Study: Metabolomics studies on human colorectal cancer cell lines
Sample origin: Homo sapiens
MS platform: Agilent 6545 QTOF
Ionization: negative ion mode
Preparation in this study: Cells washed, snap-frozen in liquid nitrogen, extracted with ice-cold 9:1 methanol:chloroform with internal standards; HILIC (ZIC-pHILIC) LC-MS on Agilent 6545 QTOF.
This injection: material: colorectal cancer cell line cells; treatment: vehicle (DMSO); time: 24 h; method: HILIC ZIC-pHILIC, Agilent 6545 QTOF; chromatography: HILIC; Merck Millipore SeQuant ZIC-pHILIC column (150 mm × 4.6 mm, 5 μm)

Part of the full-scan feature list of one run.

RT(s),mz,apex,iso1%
1102,78.960,2.9e4,-
1103,78.970,1.7e4,-
1103,96.982,1.6e4,-
1111,505.988,3.0e4,16
1119,333.058,1.8e4,-
1124,115.016,4.0e4,-
1125,133.014,3.7e5,5
1125,115.004,8.2e4,-
1125,133.028,1.9e5,5
1125,89.025,2.2e4,-
1125,71.014,1.8e4,-
1135,565.046,1.4e4,21
1152,259.019,2.6e4,-
1159,173.957,1.7e4,-
1161,154.962,4.6e4,-
1161,172.958,1.5e5,-
1161,154.947,8.7e4,-
1161,232.943,2.4e4,-
1161,155.947,1.1e4,-
1162,172.973,7.3e4,12
1162,232.924,4.9e4,-
1162,136.937,2.2e4,-
1163,174.957,1.1e4,-
1163,136.951,1.0e4,-
1171,61.989,1.6e4,-
1173,249.022,4.4e5,-
1175,201.037,1.5e4,-
1177,239.022,1.5e4,-
1177,283.029,1.9e4,15
1178,359.139,7.2e4,13
1178,221.012,1.8e4,-
1178,181.076,1.4e4,-
1179,179.088,3.6e5,-
1179,161.061,5.0e4,8
1179,181.060,3.0e4,-
1179,87.021,2.7e4,-
1179,180.059,1.3e5,-
1179,161.045,9.8e4,-
1179,99.009,2.2e4,9
1179,117.019,1.4e4,9
1180,359.118,1.4e5,-
1180,180.076,7.0e4,-
1181,141.019,1.2e4,12
1181,367.105,1.1e4,-
1181,99.021,1.1e4,-
1182,179.056,2.7e6,-
1182,87.009,5.0e4,-
1183,360.121,2.0e4,33
1185,125.024,2.2e4,-
1187,154.062,4.4e4,-
1187,154.077,2.1e4,-
1215,249.027,3.7e5,-
1231,61.003,1.6e4,-
1235,116.960,1.2e4,-
1242,236.860,1.3e4,-
1242,160.949,1.9e4,-
1242,85.030,1.1e4,-
1244,249.022,4.4e5,-
1246,191.019,8.1e4,7
1246,111.009,1.5e4,-
1248,191.037,4.0e4,-
1261,249.022,4.4e5,-
1265,60.994,3.1e4,-
1271,249.027,3.6e5,-
1285,259.012,1.1e4,-
1309,579.025,1.3e4,24
1313,249.027,3.7e5,-
1344,352.076,1.2e4,-
1361,288.949,1.0e4,19
1372,249.015,4.4e5,-
1383,198.954,1.3e4,-
1385,136.937,2.8e4,-
1386,154.962,5.8e4,-
1388,174.957,1.6e4,-
1389,173.957,2.2e4,-
1389,155.947,1.4e4,-
1389,173.974,1.1e4,-
1392,154.947,1.1e5,-
1392,292.891,1.5e4,-
1395,232.943,2.7e4,-
1395,232.924,5.5e4,-
1405,172.958,2.0e5,-
1405,172.973,9.9e4,-
1408,136.951,1.4e4,-
1440,273.883,1.6e4,-
1444,249.995,1.9e4,-
1444,350.860,1.1e4,-
1445,117.928,1.6e4,-
1446,196.921,1.3e4,-
1447,195.905,5.2e4,-
1448,272.902,3.3e4,-
1448,196.906,2.5e4,-
1451,192.911,1.8e4,-
1452,272.882,6.5e4,-
1452,249.994,1.6e4,-
1453,194.905,3.2e5,-
1453,116.928,1.2e5,-
1453,194.922,1.6e5,-
1453,176.895,4.1e4,19
1453,176.912,2.0e4,-
